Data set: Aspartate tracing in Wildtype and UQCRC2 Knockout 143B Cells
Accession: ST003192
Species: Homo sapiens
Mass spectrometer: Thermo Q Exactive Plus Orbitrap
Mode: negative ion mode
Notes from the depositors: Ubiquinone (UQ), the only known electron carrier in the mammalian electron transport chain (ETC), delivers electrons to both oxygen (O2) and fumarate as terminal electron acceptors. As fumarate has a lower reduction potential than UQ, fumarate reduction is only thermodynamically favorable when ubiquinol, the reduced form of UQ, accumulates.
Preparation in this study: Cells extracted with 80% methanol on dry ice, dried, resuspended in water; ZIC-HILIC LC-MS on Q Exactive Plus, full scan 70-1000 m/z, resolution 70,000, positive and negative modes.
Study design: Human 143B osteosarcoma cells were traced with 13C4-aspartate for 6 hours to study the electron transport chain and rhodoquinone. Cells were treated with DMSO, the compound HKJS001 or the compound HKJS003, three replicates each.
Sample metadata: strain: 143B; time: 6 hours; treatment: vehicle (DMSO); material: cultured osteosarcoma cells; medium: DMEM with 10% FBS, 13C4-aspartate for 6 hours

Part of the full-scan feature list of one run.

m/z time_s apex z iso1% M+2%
175.061 921 3.4e4 - - -
108.019 921 3.3e4 - - -
189.077 921 3.3e4 - - -
173.046 921 2.8e4 - - -
97.039 921 2.5e4 - - -
100.924 921 2.3e4 - - -
144.055 921 2.2e4 - - -
153.055 922 3.0e4 - - -
77.968 922 2.8e4 - - -
186.157 922 2.7e4 - - -
93.008 922 2.5e4 - - -
122.043 922 2.5e4 - - -
129.037 922 2.3e4 - - -
105.054 924 2.2e4 - - -
157.115 925 6.0e4 - - -
99.044 925 3.7e4 - - -
116.931 925 3.5e4 - - -
168.910 925 3.3e4 - - -
72.008 927 2.5e4 - - -
119.034 927 2.3e4 - - -
133.984 928 3.3e4 - - -
142.094 928 2.4e4 - - -
149.060 928 2.3e4 - - -
183.065 928 2.2e4 - - -
130.040 930 7.2e4 - - -
157.116 930 6.3e4 - - -
131.035 930 5.6e4 - - -
133.051 930 4.7e4 - - -
184.097 930 2.3e4 - - -
108.020 931 4.1e4 - - -
147.066 931 3.4e4 - - -
173.046 931 2.7e4 - - -
149.046 931 2.7e4 - - -
122.035 933 9.7e4 - - -
134.035 933 7.7e4 - - -
175.061 933 5.6e4 - - -
105.044 933 5.4e4 - - -
124.050 933 4.7e4 - - -
125.034 933 4.5e4 - - -
107.024 933 4.3e4 - - -
187.061 933 3.9e4 - - -
107.043 933 3.5e4 - - -
206.046 933 3.3e4 - - -
189.077 933 3.2e4 - - -
97.039 933 2.9e4 - - -
93.008 933 2.9e4 - - -
126.055 933 2.7e4 - - -
202.072 933 2.7e4 - - -
100.003 933 2.5e4 - - -
157.116 934 6.0e4 - - -
122.043 934 2.7e4 - - -
150.055 934 2.6e4 - - -
99.080 934 2.3e4 - - -
162.066 936 4.3e4 - - -
145.061 936 4.0e4 - - -
133.984 936 3.9e4 - - -
198.077 936 3.3e4 - - -
164.071 936 2.7e4 - - -
157.908 936 2.5e4 - - -
212.950 936 2.4e4 - - -
91.930 937 3.7e4 - - -
160.891 938 3.0e4 - - -
190.974 938 2.5e4 - - -
151.075 940 3.6e4 - - -
108.020 940 2.8e4 - - -
157.115 941 6.8e4 - - -
116.923 941 4.0e4 - - -
143.034 943 3.6e4 - - -
141.018 943 2.6e4 - - -
149.060 943 2.6e4 - - -
165.055 944 2.8e4 - - -
139.006 944 2.4e4 - - -
116.931 946 3.9e4 - - -
144.073 946 3.3e4 - - -
165.091 946 2.6e4 - - -
136.996 946 2.3e4 - - -
116.923 947 4.0e4 - - -
218.852 947 2.6e4 - - -
105.018 949 3.0e4 - - -
177.902 949 2.2e4 - - -
102.063 950 2.5e4 - - -
159.893 950 2.4e4 - - -
199.850 950 2.4e4 - - -
77.968 952 2.8e4 - - -
122.060 952 2.3e4 - - -
145.050 953 1.3e5 - - -
124.050 953 5.1e4 - - -
162.066 953 4.7e4 - - -
108.020 953 4.4e4 - - -
116.923 953 4.2e4 - - -
134.981 953 3.8e4 - - -
138.909 953 3.6e4 - - -
133.039 953 3.3e4 - - -
135.055 953 3.0e4 - - -
122.043 953 2.8e4 - - -
100.003 953 2.5e4 - - -
212.950 953 2.5e4 - - -
99.080 953 2.3e4 - - -
113.096 953 2.2e4 - - -
97.064 953 2.2e4 - - -
